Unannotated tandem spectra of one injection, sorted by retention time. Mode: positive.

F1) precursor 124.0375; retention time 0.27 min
Ion m/z    rel. int.
80.0478    30
96.9939    15
124.0386   100

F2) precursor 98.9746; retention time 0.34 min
Ion m/z    rel. int.
98.9755    100

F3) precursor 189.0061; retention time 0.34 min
Ion m/z    rel. int.
98.9749    100
100.9893   15
128.9859   45
142.9978   17
144.9610   10
159.9724   14
161.0082   13
163.0143   16
165.0018   12
189.0081   79

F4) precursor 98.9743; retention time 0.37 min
Ion m/z    rel. int.
97.9878    5
98.9749    100

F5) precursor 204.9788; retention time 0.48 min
Ion m/z    rel. int.
98.9752    75
116.9844   27
132.9604   25
140.0009   19
142.9568   27
158.9704   100
176.9820   89
177.0059   24
195.0143   38
204.9777   47

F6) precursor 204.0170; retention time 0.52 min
Ion m/z    rel. int.
98.9752    46
132.9598   9
158.9727   71
162.9896   18
176.0244   13
176.9838   100
177.0163   15
180.9778   9
180.9942   10
195.0152   15

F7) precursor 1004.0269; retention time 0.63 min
Ion m/z    rel. int.
336.0758   10
648.9323   10
752.7568   9
798.3938   15
876.3588   11
893.4890   11
943.7721   9
943.9126   21
943.9891   100
944.9916   61

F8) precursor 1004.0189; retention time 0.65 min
Ion m/z    rel. int.
389.0867   9
681.0300   8
714.1501   8
724.1765   11
770.2507   9
821.8845   9
859.8246   12
886.2015   9
943.9931   100
944.9995   15

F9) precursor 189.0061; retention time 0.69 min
Ion m/z    rel. int.
98.9738    100
116.9866   58
128.9827   18
134.9958   16
143.0043   20
144.9554   18
161.0111   15
170.9411   15
179.0252   26
189.0079   81

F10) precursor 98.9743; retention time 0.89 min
Ion m/z    rel. int.
81.0688    3
98.9747    100

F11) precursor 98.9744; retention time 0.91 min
Ion m/z    rel. int.
97.9657    2
98.9741    100

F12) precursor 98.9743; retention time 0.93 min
Ion m/z    rel. int.
98.9744    100

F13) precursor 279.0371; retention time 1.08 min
Ion m/z    rel. int.
104.9908   15
149.1229   19
158.9968   57
177.0055   100
178.0137   14
189.0105   20
195.0161   36
207.0229   33
219.0181   15
237.0284   17

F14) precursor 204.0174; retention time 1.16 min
Ion m/z    rel. int.
98.9726    58
116.9851   51
132.9576   36
158.0103   22
158.9703   100
158.9944   34
162.9886   16
174.9873   23
176.9822   84
181.0338   33

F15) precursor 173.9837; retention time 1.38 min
Ion m/z    rel. int.
84.9582    19
111.9821   10
128.9858   22
132.9577   100
146.9944   26
150.9712   18
154.9652   14
155.9450   14
155.9712   80
173.9812   60

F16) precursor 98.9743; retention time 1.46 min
Ion m/z    rel. int.
97.9966    4
98.0660    4
98.9747    100
99.0579    5

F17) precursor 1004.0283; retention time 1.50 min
Ion m/z    rel. int.
338.8051   7
546.8074   7
695.6034   7
719.7252   9
763.7474   7
792.7463   8
803.6096   7
854.8137   7
943.9908   100
944.9935   17

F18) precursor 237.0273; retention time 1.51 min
Ion m/z    rel. int.
98.9713    43
145.9595   11
149.0169   12
158.9971   100
167.0260   12
174.9687   17
177.0012   15
194.0278   12
214.9446   13
219.0223   13

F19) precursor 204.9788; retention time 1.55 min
Ion m/z    rel. int.
98.9747    100
132.9552   36
134.9945   19
150.9691   15
158.9734   65
158.9965   40
161.0129   16
176.9807   44
177.0058   23
204.9794   22

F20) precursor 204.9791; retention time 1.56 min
Ion m/z    rel. int.
84.9584    28
98.9740    94
132.9570   29
158.9720   73
158.9984   57
163.0190   29
176.9829   100
177.0069   51
195.0177   40
204.9801   34

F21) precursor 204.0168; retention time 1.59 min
Ion m/z    rel. int.
98.9736    87
116.9838   30
125.0347   17
132.9562   28
145.0092   32
158.9749   100
163.0174   35
176.9847   35
177.0028   41
195.0169   41

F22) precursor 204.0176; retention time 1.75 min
Ion m/z    rel. int.
98.9749    30
102.9684   30
132.9567   32
142.9522   27
143.0236   19
150.9688   22
158.9708   100
158.9924   39
176.9860   21
194.9961   28

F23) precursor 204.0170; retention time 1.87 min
Ion m/z    rel. int.
98.9737    59
116.9837   28
130.9607   11
132.9584   13
142.9514   18
158.9724   100
158.9940   12
176.0232   13
176.9842   51
195.0186   25

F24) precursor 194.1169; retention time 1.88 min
Ion m/z    rel. int.
132.9322   14
132.9545   40
150.9684   23
152.9763   16
156.9418   14
158.9968   15
171.9894   16
174.9690   50
174.9913   38
194.1143   100

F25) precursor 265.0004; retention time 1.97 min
Ion m/z    rel. int.
121.9896   17
158.9723   50
159.9525   18
177.0005   35
181.0126   16
203.9673   22
204.9769   100
219.0128   16
221.9858   21
222.9854   23

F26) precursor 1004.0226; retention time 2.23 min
Ion m/z    rel. int.
272.9688   9
318.9533   9
343.9790   8
437.9434   8
549.3732   15
684.8244   8
781.2064   9
943.8868   12
943.9949   100
944.9839   25

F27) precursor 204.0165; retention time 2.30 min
Ion m/z    rel. int.
98.9750    77
142.9529   17
146.0214   20
158.9725   35
158.9975   24
161.0282   12
163.0154   18
176.9845   100
177.0090   24
177.9864   12

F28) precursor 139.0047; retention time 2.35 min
Ion m/z    rel. int.
98.9737    100
116.9839   40
120.9979   15
137.0013   10
139.0025   82

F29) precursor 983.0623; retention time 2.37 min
Ion m/z    rel. int.
341.9351   5
443.5056   5
677.9718   7
728.3745   6
789.9942   12
921.8762   7
922.0085   100
922.1309   5
923.0150   38
924.0113   5

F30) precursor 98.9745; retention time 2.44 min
Ion m/z    rel. int.
98.9740    100
99.0048    2

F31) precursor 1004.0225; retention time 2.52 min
Ion m/z    rel. int.
217.0972   10
703.3811   13
851.0569   13
873.8311   10
890.8764   10
916.7953   12
943.8702   10
943.9886   100
945.0012   17
950.0678   11

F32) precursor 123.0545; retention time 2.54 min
Ion m/z    rel. int.
79.0548    3
123.0551   100

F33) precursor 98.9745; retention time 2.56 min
Ion m/z    rel. int.
98.9742    100

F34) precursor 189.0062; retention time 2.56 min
Ion m/z    rel. int.
98.9741    100
128.9807   13
143.0015   34
146.9980   23
149.0127   13
162.0246   20
165.0033   20
167.0078   14
183.0109   13
189.0087   67

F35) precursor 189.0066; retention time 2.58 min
Ion m/z    rel. int.
98.9761    77
100.9904   19
125.0947   13
128.9833   27
144.9543   23
165.0068   23
167.0200   20
176.0755   13
180.0096   13
189.0075   100

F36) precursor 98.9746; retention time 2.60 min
Ion m/z    rel. int.
80.9937    4
98.9745    100

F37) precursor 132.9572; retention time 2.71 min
Ion m/z    rel. int.
86.0954    100
87.0224    5
113.9445   6
121.9936   11
128.0241   17
128.9778   13
130.9567   15
131.0008   11
132.9588   54

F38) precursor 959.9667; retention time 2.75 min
Ion m/z    rel. int.
236.9603   9
365.0802   10
429.4628   10
576.7084   17
708.6227   9
710.7579   10
801.4207   11
854.4882   12
922.0182   20
959.9659   100

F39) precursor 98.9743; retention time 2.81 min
Ion m/z    rel. int.
90.9453    5
98.9751    100

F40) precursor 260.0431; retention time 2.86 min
Ion m/z    rel. int.
98.9742    100
139.9953   12
158.9960   55
159.9964   10
177.0041   23
195.0167   46
198.9986   11
200.0238   14
218.0341   11
223.9952   9

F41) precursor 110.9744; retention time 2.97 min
Ion m/z    rel. int.
77.0071    12
87.0028    100
98.9749    15
99.0118    39
99.9820    14
110.9741   22

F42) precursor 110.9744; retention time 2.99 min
Ion m/z    rel. int.
77.9983    100
87.0044    32
88.0029    27
90.0057    39
97.9908    67
99.0089    22
100.0134   32
109.0184   32
110.9727   14

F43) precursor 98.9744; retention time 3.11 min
Ion m/z    rel. int.
77.9972    9
87.0025    10
87.9301    5
97.0053    11
98.9748    100

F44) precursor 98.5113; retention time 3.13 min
Ion m/z    rel. int.
79.9969    60
87.0063    83
96.0046    100

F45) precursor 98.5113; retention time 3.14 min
Ion m/z    rel. int.
87.0027    100
96.0092    82

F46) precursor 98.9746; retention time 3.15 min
Ion m/z    rel. int.
97.0103    8
98.9738    100

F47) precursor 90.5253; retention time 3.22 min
Ion m/z    rel. int.
77.9973    38
82.9980    6
87.0040    100
88.0241    18

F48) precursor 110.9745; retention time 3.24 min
Ion m/z    rel. int.
77.9974    61
82.9952    26
83.9945    13
87.0028    100
88.0040    27
89.0000    14
96.0098    25
99.0132    20
105.0101   12
110.9767   27

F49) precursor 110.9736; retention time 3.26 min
Ion m/z    rel. int.
77.9967    9
82.9954    33
87.0037    76
90.9448    20
98.0211    22
99.0112    100
99.9465    10

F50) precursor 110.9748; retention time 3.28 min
Ion m/z    rel. int.
82.9960    13
87.0036    100
88.9924    6
90.9474    4
96.0090    6
98.0196    6
99.0132    8
100.0131   10

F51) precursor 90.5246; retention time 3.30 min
Ion m/z    rel. int.
77.9988    42
82.9972    16
87.0043    100
88.0232    8

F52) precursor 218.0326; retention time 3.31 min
Ion m/z    rel. int.
96.0445    33
98.9735    100
116.9869   47
152.9699   36
155.9722   31
156.9783   36
174.9892   36
177.0107   31
193.9866   34
195.0168   46

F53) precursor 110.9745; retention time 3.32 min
Ion m/z    rel. int.
82.9965    27
87.0045    69
88.0020    15
90.0073    14
96.0078    71
97.0101    13
99.0140    100
109.0312   7
110.9754   10

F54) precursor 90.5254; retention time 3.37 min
Ion m/z    rel. int.
77.9983    48
79.0191    19
82.9963    13
87.0029    100
87.0641    15

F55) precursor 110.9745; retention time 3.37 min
Ion m/z    rel. int.
77.9999    26
82.9939    12
87.0047    100
88.0029    20
88.9988    18
89.0205    17
97.0088    18
99.0122    34
110.9720   14

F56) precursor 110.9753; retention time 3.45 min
Ion m/z    rel. int.
77.9992    23
87.0041    100
88.0045    8
96.0100    20
99.0147    26
108.9930   7
110.9727   15

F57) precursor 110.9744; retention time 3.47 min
Ion m/z    rel. int.
77.9998    23
87.0018    100
96.0101    18
97.0094    57
99.0165    19
99.9479    10
100.0642   6
103.0031   11
108.0163   14
110.9742   69

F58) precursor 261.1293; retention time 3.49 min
Ion m/z    rel. int.
98.9741    11
155.0828   9
158.9953   31
176.0214   9
177.0060   30
191.0287   8
195.0182   21
209.0412   10
229.1971   11
261.1273   100

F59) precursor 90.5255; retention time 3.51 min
Ion m/z    rel. int.
77.9980    23
82.9908    9
87.0033    100
88.0241    10

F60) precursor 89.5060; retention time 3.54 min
Ion m/z    rel. int.
77.9957    12
82.9971    14
87.0034    100

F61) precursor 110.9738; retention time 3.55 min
Ion m/z    rel. int.
75.0095    21
77.9977    37
82.9942    20
87.0017    100
88.0031    18
96.0073    88
98.9753    15
99.0130    40
108.0193   14

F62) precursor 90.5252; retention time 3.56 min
Ion m/z    rel. int.
77.9966    12
82.9944    6
87.0039    100
88.0052    12

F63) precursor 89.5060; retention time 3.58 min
Ion m/z    rel. int.
77.0006    6
77.9965    21
82.9946    6
87.0035    100
88.0044    9

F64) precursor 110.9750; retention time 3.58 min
Ion m/z    rel. int.
77.9999    35
87.0014    100
88.0033    18
90.9897    16
96.0081    14
99.0124    38
99.9472    17

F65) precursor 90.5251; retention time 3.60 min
Ion m/z    rel. int.
77.9991    22
79.0002    5
79.0139    5
82.9954    14
87.0032    100
88.0024    4
88.0201    5

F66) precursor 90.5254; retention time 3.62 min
Ion m/z    rel. int.
77.9978    42
87.0034    100

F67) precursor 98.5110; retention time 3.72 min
Ion m/z    rel. int.
83.4993    40
87.0071    24
89.5049    19
95.0104    28
98.5113    100

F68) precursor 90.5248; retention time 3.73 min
Ion m/z    rel. int.
77.9980    57
78.9985    11
83.4752    10
87.0020    100
88.5232    19

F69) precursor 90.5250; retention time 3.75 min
Ion m/z    rel. int.
77.0095    6
77.9982    39
79.0169    6
87.0028    100

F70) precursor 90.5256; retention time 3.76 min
Ion m/z    rel. int.
77.9986    49
82.9968    20
87.0037    100

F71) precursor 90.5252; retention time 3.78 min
Ion m/z    rel. int.
77.9986    42
86.0156    8
87.0045    100
87.0747    8

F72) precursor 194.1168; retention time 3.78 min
Ion m/z    rel. int.
98.9721    10
128.9848   10
135.0386   31
147.0026   10
153.9764   10
159.0688   11
160.0115   9
168.9792   11
176.0289   9
194.1142   100

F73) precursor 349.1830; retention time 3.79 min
Ion m/z    rel. int.
86.0914    9
131.0156   10
242.9272   10
256.9644   10
270.0726   11
277.0476   10
281.0893   14
347.1070   10
347.1455   10
349.1852   100

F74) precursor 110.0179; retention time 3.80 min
Ion m/z    rel. int.
77.9967    57
87.0033    100
90.9454    13
98.0153    20
98.9726    14
99.0146    99

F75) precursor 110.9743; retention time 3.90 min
Ion m/z    rel. int.
77.9967    33
84.0247    11
87.0038    100
89.0096    5
96.0085    39
98.9470    7
99.0141    44
99.9489    14
110.9750   7

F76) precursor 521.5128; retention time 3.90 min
Ion m/z    rel. int.
150.9664   9
215.1011   11
219.9481   11
419.2201   14
446.4870   10
463.2529   9
498.4859   100
507.5133   12
507.9935   9
508.4884   10

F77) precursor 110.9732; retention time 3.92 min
Ion m/z    rel. int.
77.9980    78
82.9961    43
83.9202    24
87.0033    100
90.0066    15
96.0080    31
99.0127    44
99.0323    20
100.0138   22
110.9735   35

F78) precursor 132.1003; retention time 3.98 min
Ion m/z    rel. int.
86.0962    100
87.0999    19
90.9020    22
104.0063   10
118.9090   8
120.0241   21
132.1012   44

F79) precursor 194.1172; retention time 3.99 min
Ion m/z    rel. int.
89.0557    13
91.0545    8
132.9576   10
135.0471   16
139.0217   10
139.0754   9
153.9775   7
157.9987   8
171.9884   13
194.1151   100

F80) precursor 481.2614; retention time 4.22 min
Ion m/z    rel. int.
274.9709   9
297.9302   11
310.9082   7
358.9707   8
399.1013   9
424.8187   7
446.7695   9
464.8473   7
478.7346   9
481.2613   100

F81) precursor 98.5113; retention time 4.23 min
Ion m/z    rel. int.
80.9730    100
82.9963    65
96.0205    59

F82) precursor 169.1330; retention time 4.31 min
Ion m/z    rel. int.
88.9543    19
102.9688   8
126.9865   7
131.0900   13
138.0079   12
142.1214   100
143.1237   13
146.0423   10
147.0017   27
169.1332   39

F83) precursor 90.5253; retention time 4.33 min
Ion m/z    rel. int.
77.9975    34
82.9966    9
87.0038    100

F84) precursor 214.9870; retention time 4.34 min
Ion m/z    rel. int.
131.9277   13
140.9845   11
142.9533   32
150.9695   30
159.9662   13
173.9624   18
191.9694   100
192.9862   20
209.9836   28
214.9888   37

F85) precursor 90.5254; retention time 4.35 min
Ion m/z    rel. int.
77.9976    45
86.0155    7
87.0034    100
88.0238    7

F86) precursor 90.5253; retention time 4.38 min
Ion m/z    rel. int.
77.9977    36
82.8615    7
83.4934    7
83.6519    4
87.0036    100

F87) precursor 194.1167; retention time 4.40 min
Ion m/z    rel. int.
91.0556    8
116.9844   10
131.0485   20
135.0449   27
149.0090   8
153.9801   24
157.0686   9
167.0279   10
190.9746   9
194.1145   100

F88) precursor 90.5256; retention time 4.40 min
Ion m/z    rel. int.
78.0003    33
86.0175    6
87.0040    100
89.0223    6

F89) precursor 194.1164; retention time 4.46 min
Ion m/z    rel. int.
102.9787   11
110.9740   14
135.0442   38
146.0499   10
148.9898   10
156.0065   10
164.0616   11
169.9799   11
192.0178   11
194.1191   100

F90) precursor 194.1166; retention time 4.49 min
Ion m/z    rel. int.
98.9708    10
115.0525   8
120.0790   7
135.0440   13
137.9905   8
148.9727   8
152.9461   7
164.9491   9
175.0029   10
194.1192   100

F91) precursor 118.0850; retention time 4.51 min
Ion m/z    rel. int.
88.9781    6
97.0455    6
113.9601   5
115.0513   4
118.0859   100

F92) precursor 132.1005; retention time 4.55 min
Ion m/z    rel. int.
86.0962    100
89.0115    8
92.8991    6
93.0187    10
113.9616   6
121.0327   12
132.1031   41

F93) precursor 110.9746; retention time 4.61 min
Ion m/z    rel. int.
77.9980    100
78.9992    20
87.0030    89
88.0040    21
94.0126    19
96.0116    51
99.0125    34
109.0176   29
110.9725   11

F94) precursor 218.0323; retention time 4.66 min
Ion m/z    rel. int.
84.9580    81
92.0490    61
148.0027   72
156.9925   100
158.0159   97
158.9991   83
174.9906   83
177.0105   94
179.0646   64
193.0042   72

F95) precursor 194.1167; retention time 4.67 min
Ion m/z    rel. int.
105.9741   7
123.0303   9
148.9720   9
149.0126   7
153.1130   6
169.9910   7
170.9771   5
171.9903   9
190.0609   7
194.1191   100

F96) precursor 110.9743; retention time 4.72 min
Ion m/z    rel. int.
77.9987    43
82.9972    28
87.0033    100
89.0095    25
96.0098    66
99.0162    39
99.9480    18
100.0290   25
110.9760   12

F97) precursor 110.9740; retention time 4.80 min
Ion m/z    rel. int.
77.9984    35
82.9962    37
87.0032    100
96.0067    27
97.0038    27
98.0317    22
99.0108    42
99.9453    16
101.0984   18
109.0293   20

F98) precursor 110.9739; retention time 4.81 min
Ion m/z    rel. int.
77.9987    50
82.9941    14
87.0033    100
90.0077    15
96.0099    33
98.0215    11
99.0115    26
99.9996    6
110.9749   7

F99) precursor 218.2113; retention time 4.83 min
Ion m/z    rel. int.
98.9756    8
116.9845   14
118.9444   7
121.0064   7
136.9218   9
161.0354   7
193.9935   8
200.2087   7
201.2049   7
218.2083   100

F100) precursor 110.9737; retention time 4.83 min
Ion m/z    rel. int.
77.9979    44
83.9957    16
87.0013    100
89.0070    12
90.0068    11
96.0077    47
97.0307    15
99.0135    31
100.0256   15
110.9722   12

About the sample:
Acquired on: maXis
Run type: blank
Data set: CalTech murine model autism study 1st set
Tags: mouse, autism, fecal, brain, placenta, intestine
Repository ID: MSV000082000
